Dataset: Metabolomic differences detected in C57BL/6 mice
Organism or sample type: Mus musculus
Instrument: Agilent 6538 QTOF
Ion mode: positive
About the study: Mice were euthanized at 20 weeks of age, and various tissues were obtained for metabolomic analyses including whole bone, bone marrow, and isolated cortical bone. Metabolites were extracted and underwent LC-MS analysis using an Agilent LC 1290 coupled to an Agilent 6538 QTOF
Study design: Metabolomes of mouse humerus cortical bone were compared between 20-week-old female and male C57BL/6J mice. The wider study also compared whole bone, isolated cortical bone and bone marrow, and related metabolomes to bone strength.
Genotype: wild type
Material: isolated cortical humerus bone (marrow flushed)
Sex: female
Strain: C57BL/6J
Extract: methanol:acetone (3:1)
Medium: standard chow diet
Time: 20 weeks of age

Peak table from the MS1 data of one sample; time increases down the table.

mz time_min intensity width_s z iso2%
454.824 4.30 1.4e3 11 - -
1242.673 4.30 1.2e3 10 - -
1200.687 4.30 1.1e3 10 1 -
131.959 4.32 4.0e3 38 - -
169.168 4.32 3.5e3 53 - -
514.864 4.32 3.1e3 14 - -
447.879 4.32 3.1e3 10 - -
244.921 4.32 2.4e3 18 - -
860.751 4.32 2.4e3 26 - -
384.837 4.32 2.0e3 15 - -
453.164 4.32 1.9e3 23 - -
1023.721 4.32 1.8e3 8 1 -
1191.662 4.32 1.7e3 5 - -
797.839 4.32 1.6e3 8 - -
336.918 4.32 1.5e3 16 - -
658.781 4.32 1.5e3 12 - -
1006.750 4.32 1.5e3 8 - -
1107.696 4.32 1.5e3 19 1 92
945.708 4.32 1.4e3 19 - -
1164.658 4.32 1.4e3 11 - -
1227.680 4.32 1.3e3 5 - -
1190.663 4.32 1.2e3 12 - -
899.781 4.32 1.2e3 11 - -
1234.640 4.32 1.2e3 11 - -
446.879 4.34 6.3e3 19 - -
734.802 4.34 3.4e3 16 1 -
582.856 4.34 3.2e3 16 - -
452.824 4.34 3.1e3 23 - -
719.824 4.34 2.9e3 20 - -
253.945 4.34 2.5e3 14 - -
902.733 4.34 2.4e3 31 - -
787.811 4.34 2.4e3 18 - -
651.837 4.34 2.3e3 20 - -
803.783 4.34 2.3e3 12 - -
710.412 4.34 2.2e3 8 2 -
928.734 4.34 2.2e3 11 - -
405.892 4.34 2.1e3 8 - -
499.894 4.34 2.0e3 8 - -
1074.734 4.34 1.9e3 11 1 -
863.416 4.34 1.8e3 5 - -
1007.744 4.34 1.8e3 22 1 -
855.799 4.34 1.6e3 20 - -
1014.705 4.34 1.6e3 15 - -
1080.689 4.34 1.6e3 16 - -
634.865 4.34 1.4e3 12 - -
983.741 4.34 1.4e3 18 - -
468.800 4.34 1.4e3 8 - -
1148.677 4.34 1.4e3 18 1 94
857.791 4.34 1.4e3 19 - -
654.379 4.37 5.3e3 8 1 -
724.459 4.37 4.0e3 8 - -
237.966 4.37 3.7e3 10 - -
144.137 4.37 3.5e3 14 - -
389.916 4.37 3.1e3 20 - -
614.810 4.37 3.0e3 38 - -
171.182 4.37 2.9e3 37 - -
682.794 4.37 2.9e3 40 - -
803.793 4.37 2.5e3 16 - -
673.899 4.37 2.5e3 10 2 -
802.788 4.37 2.4e3 8 - -
593.873 4.37 2.2e3 18 - -
871.774 4.37 2.2e3 22 - -
981.747 4.37 2.1e3 19 - -
609.854 4.37 2.1e3 11 - -
323.928 4.37 2.0e3 18 - -
703.846 4.37 1.9e3 22 - -
149.110 4.37 1.9e3 11 - -
949.779 4.37 1.6e3 8 - -
1176.673 4.37 1.6e3 14 - -
1022.725 4.37 1.6e3 16 - -
839.820 4.37 1.4e3 16 - -
1033.743 4.37 1.4e3 18 - -
1091.716 4.37 1.4e3 5 1 -
882.804 4.37 1.4e3 7 - -
174.934 4.39 6.4e3 20 - -
362.685 4.39 6.3e3 7 2 -
337.902 4.39 5.8e3 12 - -
190.908 4.39 5.4e3 14 - -
370.175 4.39 5.4e3 10 - -
696.429 4.39 4.5e3 7 1 -
316.980 4.39 3.9e3 5 - -
525.891 4.39 3.9e3 19 - -
666.813 4.39 3.5e3 14 1 -
750.783 4.39 3.2e3 16 1 -
541.866 4.39 3.2e3 14 - -
504.843 4.39 3.2e3 22 - -
530.847 4.39 3.2e3 20 - -
457.900 4.39 3.0e3 19 - -
818.770 4.39 2.9e3 14 1 -
269.917 4.39 2.9e3 11 - -
656.792 4.39 2.8e3 18 - -
348.923 4.39 2.7e3 8 - -
954.744 4.39 2.6e3 22 1 65
740.754 4.39 2.6e3 15 - -
718.826 4.39 2.5e3 5 - -
677.841 4.39 2.3e3 11 - -
886.758 4.39 2.3e3 31 - -
786.816 4.39 2.3e3 16 - -
520.815 4.39 2.3e3 19 - -
785.344 4.39 2.1e3 7 - -
897.777 4.39 2.0e3 20 1 -
862.748 4.39 2.0e3 20 - -
939.762 4.39 2.0e3 7 - -
965.762 4.39 2.0e3 16 - -
630.780 4.39 1.9e3 7 - -
918.708 4.39 1.9e3 29 - -
1038.705 4.39 1.8e3 14 1 -
957.737 4.39 1.7e3 19 - -
259.909 4.39 1.6e3 25 - -
914.757 4.39 1.5e3 7 - -
1106.697 4.39 1.2e3 10 - -
462.855 4.41 5.7e3 15 - -
394.869 4.41 5.2e3 16 - -
203.929 4.41 4.7e3 18 - -
478.830 4.41 3.5e3 12 - -
659.889 4.41 2.9e3 7 2 -
353.877 4.41 2.8e3 8 - -
583.856 4.41 2.7e3 14 - -
260.892 4.41 2.5e3 12 - -
650.843 4.41 2.5e3 26 - -
264.839 4.41 2.4e3 16 - -
970.725 4.41 2.3e3 15 1 66
887.754 4.41 2.3e3 16 - -
944.715 4.41 2.2e3 29 - -
950.788 4.41 2.1e3 11 - -
557.841 4.41 2.0e3 7 - -
326.883 4.41 2.0e3 10 - -
1050.738 4.41 1.6e3 8 - -
200.064 4.43 4.3e3 7 - -
124.920 4.43 3.8e3 16 - -
757.353 4.46 5.1e3 7 - -
746.444 4.46 4.1e3 8 2 -
141.134 4.46 4.1e3 15 - -
531.970 4.46 3.1e3 5 - -
391.043 4.46 2.9e3 8 - -
184.089 4.46 2.3e3 5 - -
249.058 4.48 6.5e3 7 - -
146.056 4.48 6.4e3 19 - -
265.031 4.48 6.1e3 7 - -
185.162 4.48 5.6e3 7 - -
668.367 4.48 4.4e3 7 - -
144.079 4.48 4.1e3 11 - -
323.033 4.48 3.3e3 7 - -
248.142 4.48 2.9e3 8 - -
281.005 4.48 2.7e3 7 - -
738.455 4.48 2.6e3 8 2 -
115.048 4.48 2.6e3 7 - -
333.950 4.48 2.3e3 8 - -
422.989 4.48 2.0e3 5 - -
330.186 4.48 1.9e3 10 - -
317.978 4.48 1.7e3 14 - -
113.105 4.50 3.9e3 25 - -
263.166 4.50 2.7e3 10 - -
360.192 4.50 2.4e3 5 - -
198.121 4.50 2.1e3 10 - -
254.244 4.50 1.9e3 42 - -
178.020 4.53 6.2e3 10 - -
313.996 4.53 2.4e3 8 - -
149.055 4.55 3.0e3 15 - -
446.232 4.55 1.6e3 14 - -
907.441 4.55 1.6e3 5 - -
389.243 4.55 1.5e3 11 - -
725.443 4.55 1.5e3 8 - -
228.018 4.55 1.5e3 7 - -
277.100 4.55 1.4e3 7 - -
465.215 4.57 3.0e3 5 - -
673.917 4.57 3.0e3 7 2 -
332.947 4.57 2.5e3 12 - -
681.904 4.57 2.4e3 10 2 -
171.979 4.57 2.2e3 7 - -
696.420 4.57 1.6e3 7 - -
676.393 4.59 4.8e3 10 2 -
101.114 4.59 4.6e3 23 - -
106.062 4.59 4.0e3 31 - -
457.231 4.59 2.8e3 12 - -
685.887 4.59 2.6e3 5 - -
143.070 4.59 1.5e3 14 - -
400.174 4.62 4.0e3 7 - -
116.887 4.62 1.7e3 33 - -
423.283 4.62 1.7e3 8 - -
331.204 4.62 1.4e3 46 - -
393.185 4.64 4.2e3 7 - -
740.451 4.64 3.7e3 7 - -
453.164 4.64 3.0e3 25 - -
373.205 4.64 2.2e3 8 - -
445.263 4.64 2.2e3 7 - -
316.980 4.64 1.9e3 12 - -
538.261 4.64 1.4e3 7 - -
214.136 4.66 6.4e3 14 1 -
217.103 4.66 4.4e3 30 - -
453.157 4.66 3.4e3 22 1 -
760.467 4.66 3.1e3 11 - -
682.894 4.66 3.0e3 5 - -
159.086 4.66 2.3e3 10 - -
752.986 4.66 1.9e3 5 - -
768.959 4.66 1.5e3 7 - -
249.970 4.66 1.5e3 7 - -
462.257 4.66 1.5e3 15 - -
222.128 4.68 2.1e3 19 - -
379.209 4.68 2.0e3 11 - -
674.902 4.68 1.7e3 5 - -
351.122 4.71 2.4e3 29 - -
404.198 4.71 2.0e3 10 - -
117.056 4.71 1.8e3 8 - -
373.037 4.71 1.4e3 10 - -
293.166 4.71 1.2e3 10 - -
230.134 4.73 4.5e3 15 - -
227.042 4.73 3.0e3 16 - -
714.376 4.73 2.0e3 14 - -
196.874 4.73 2.0e3 25 - -
798.527 4.73 1.9e3 15 - -
213.139 4.73 1.6e3 16 - -
483.239 4.73 1.2e3 19 - -
585.369 4.75 6.8e3 7 - -
194.020 4.75 5.5e3 14 - -
114.088 4.75 5.4e3 10 - -
776.548 4.75 4.3e3 14 1 -
129.098 4.75 3.3e3 8 - -
441.323 4.75 3.3e3 10 - -
738.966 4.75 2.5e3 7 - -
509.252 4.75 1.6e3 23 - -
187.955 4.75 1.5e3 15 - -
379.202 4.75 1.4e3 12 - -
297.164 4.75 1.1e3 19 - -
116.106 4.77 4.6e3 8 - -
126.124 4.77 3.1e3 42 - -
175.150 4.77 2.9e3 23 - -
348.286 4.77 1.9e3 8 - -
224.070 4.77 1.6e3 8 - -
268.268 4.77 1.6e3 8 - -
710.440 4.77 1.3e3 5 - -
301.870 4.77 1.2e3 31 - -
447.283 4.77 1.2e3 20 - -
356.223 4.80 6.5e3 11 - -
746.501 4.80 6.5e3 5 - -
128.140 4.80 6.1e3 56 - -
794.551 4.80 5.4e3 10 1 -
521.331 4.80 4.9e3 11 1 47
156.135 4.80 4.4e3 16 - -
836.509 4.80 3.8e3 11 1 -
775.531 4.80 3.1e3 11 - -
305.148 4.80 3.1e3 33 - -
772.512 4.80 2.7e3 16 1 -
460.262 4.80 2.6e3 41 - -
283.066 4.80 2.5e3 14 - -
810.492 4.80 2.2e3 10 - -
808.473 4.80 1.8e3 14 1 -
828.482 4.80 1.6e3 10 - -
421.267 4.80 1.3e3 11 - -
750.535 4.82 6.2e3 11 1 -
786.494 4.82 5.8e3 11 1 -
198.125 4.82 3.9e3 44 - -
479.241 4.82 3.7e3 8 - -
813.515 4.82 2.8e3 16 - -
307.254 4.82 2.8e3 12 - -
830.495 4.82 2.7e3 12 - -
144.099 4.82 2.6e3 7 - -
778.565 4.82 2.3e3 12 - -
145.166 4.82 2.1e3 16 - -
201.226 4.82 2.0e3 11 - -
852.483 4.82 1.9e3 8 - -
317.153 4.82 1.8e3 10 - -
349.176 4.82 1.4e3 59 - -
297.811 4.82 1.2e3 56 - -
818.551 4.82 1.2e3 7 - -
192.020 4.84 6.8e3 18 - -
121.086 4.84 5.6e3 33 - -
130.048 4.84 5.3e3 10 - -
728.547 4.84 4.8e3 14 1 -
754.561 4.84 3.7e3 15 1 -
762.492 4.84 3.4e3 15 1 -
360.998 4.84 2.5e3 14 - -
157.105 4.84 1.9e3 12 - -
207.992 4.84 1.8e3 7 - -
273.172 4.84 1.8e3 11 - -
376.970 4.84 1.7e3 11 - -
483.354 4.84 1.7e3 14 - -
306.164 4.84 1.1e3 11 - -
766.531 4.87 6.6e3 14 1 -
229.976 4.87 6.5e3 19 - -
414.698 4.87 6.2e3 8 2 -
788.505 4.87 4.1e3 15 - -
287.932 4.87 4.1e3 15 - -
726.530 4.87 4.0e3 14 1 -
741.520 4.87 3.5e3 7 - -
742.525 4.87 3.2e3 12 1 -
365.100 4.87 2.6e3 25 - -
260.179 4.87 2.0e3 12 - -
524.321 4.87 1.8e3 5 - -
722.504 4.87 1.8e3 15 1 -
161.101 4.87 1.7e3 29 - -
295.147 4.87 1.7e3 18 - -
245.950 4.87 1.7e3 14 - -
213.144 4.87 1.7e3 11 - -
740.507 4.89 6.4e3 15 - -
812.513 4.89 6.3e3 8 - -
784.476 4.89 5.8e3 10 1 -
702.536 4.89 5.0e3 10 1 -
700.519 4.89 4.0e3 8 - -
322.196 4.89 2.2e3 14 - -
395.222 4.89 1.9e3 7 - -
149.110 4.89 1.8e3 16 - -
206.115 4.89 1.7e3 12 - -
289.930 4.89 1.7e3 8 - -
780.507 4.89 1.6e3 11 - -
846.503 4.89 1.3e3 16 - -
299.807 4.89 1.3e3 18 - -
180.147 4.89 1.1e3 11 - -
746.558 4.91 5.4e3 10 - -
103.127 4.91 3.2e3 30 - -
738.493 4.91 2.1e3 11 - -
760.477 4.91 1.9e3 12 2 -
800.542 4.91 1.5e3 16 1 -
222.143 4.91 1.3e3 15 - -
718.528 4.93 5.2e3 7 1 21
716.515 4.93 3.4e3 10 1 -
730.566 4.93 3.0e3 14 1 -
704.547 4.93 2.9e3 12 1 -
355.043 4.93 1.7e3 12 - -
104.958 4.93 1.7e3 14 - -
195.972 4.93 1.5e3 10 - -
339.900 4.93 1.5e3 11 - -
182.958 4.93 1.4e3 15 - -
494.249 4.93 1.4e3 7 - -
311.021 4.93 1.2e3 7 - -
728.406 4.96 3.2e3 8 2 -
123.939 4.96 2.2e3 56 - -
717.940 4.96 2.1e3 7 - -
282.277 4.96 1.4e3 26 - -
273.178 4.96 1.4e3 7 - -
295.918 4.96 1.1e3 8 - -
199.125 4.96 1.1e3 29 - -
720.421 4.98 3.9e3 10 2 -
357.209 4.98 1.7e3 12 - -
285.900 4.98 1.6e3 34 - -
797.505 4.98 1.5e3 10 - -
131.959 5.00 1.8e3 19 - -
227.158 5.00 1.7e3 44 - -
126.089 5.02 6.1e3 41 - -
296.289 5.02 1.7e3 54 - -
137.962 5.05 4.5e3 25 - -
796.503 5.05 2.6e3 10 - -
501.255 5.05 2.0e3 7 2 -
270.792 5.05 2.0e3 42 - -
283.833 5.05 2.0e3 71 - -
198.860 5.05 1.8e3 16 - -
488.229 5.05 1.5e3 16 - -
274.790 5.05 1.5e3 34 - -
140.899 5.05 1.2e3 25 - -
800.405 5.05 1.2e3 15 - -
288.765 5.05 1.1e3 12 - -
272.793 5.07 1.8e3 23 - -
221.035 5.07 1.7e3 20 - -
256.255 5.07 1.4e3 11 - -
165.985 5.09 3.4e3 19 - -
399.353 5.09 1.6e3 14 - -
474.283 5.09 1.5e3 15 - -
856.533 5.12 4.6e3 10 1 -
139.910 5.12 3.1e3 29 - -
425.748 5.12 2.9e3 8 - -
828.502 5.14 4.8e3 10 1 34
742.430 5.14 4.1e3 7 2 -
417.230 5.14 3.4e3 5 2 -
740.451 5.14 1.9e3 16 - -
337.902 5.14 1.3e3 19 - -
446.665 5.14 1.2e3 59 - -
388.708 5.14 1.2e3 57 - -
371.320 5.16 4.3e3 11 - -
268.257 5.16 2.1e3 16 - -
444.199 5.16 1.3e3 8 - -
154.021 5.18 6.5e3 14 - -
858.515 5.18 2.5e3 25 1 -
272.787 5.18 2.2e3 27 - -
409.276 5.18 2.0e3 11 - -
333.906 5.18 1.7e3 14 - -
176.002 5.21 6.7e3 12 - -
393.302 5.21 2.9e3 11 - -
381.243 5.21 2.9e3 12 - -
880.498 5.21 1.5e3 20 - -
297.164 5.21 1.5e3 14 - -
140.903 5.21 1.2e3 15 - -
343.294 5.23 5.8e3 10 - -
838.552 5.23 3.4e3 11 1 54
344.293 5.23 2.3e3 11 - -
289.155 5.23 2.1e3 48 - -
275.944 5.23 1.9e3 18 - -
448.660 5.23 1.3e3 46 - -
299.807 5.23 1.2e3 29 - -
798.409 5.23 1.2e3 25 - -
812.533 5.25 6.6e3 29 1 -
530.279 5.25 3.8e3 10 1 -
554.282 5.25 2.6e3 7 - -
198.860 5.25 2.0e3 48 - -
335.904 5.25 1.9e3 14 - -
149.115 5.25 1.8e3 11 - -
552.261 5.25 1.5e3 8 - -
882.513 5.25 1.3e3 22 - -
819.019 5.25 1.2e3 5 - -
312.777 5.25 1.2e3 53 - -
771.507 5.25 1.1e3 25 - -
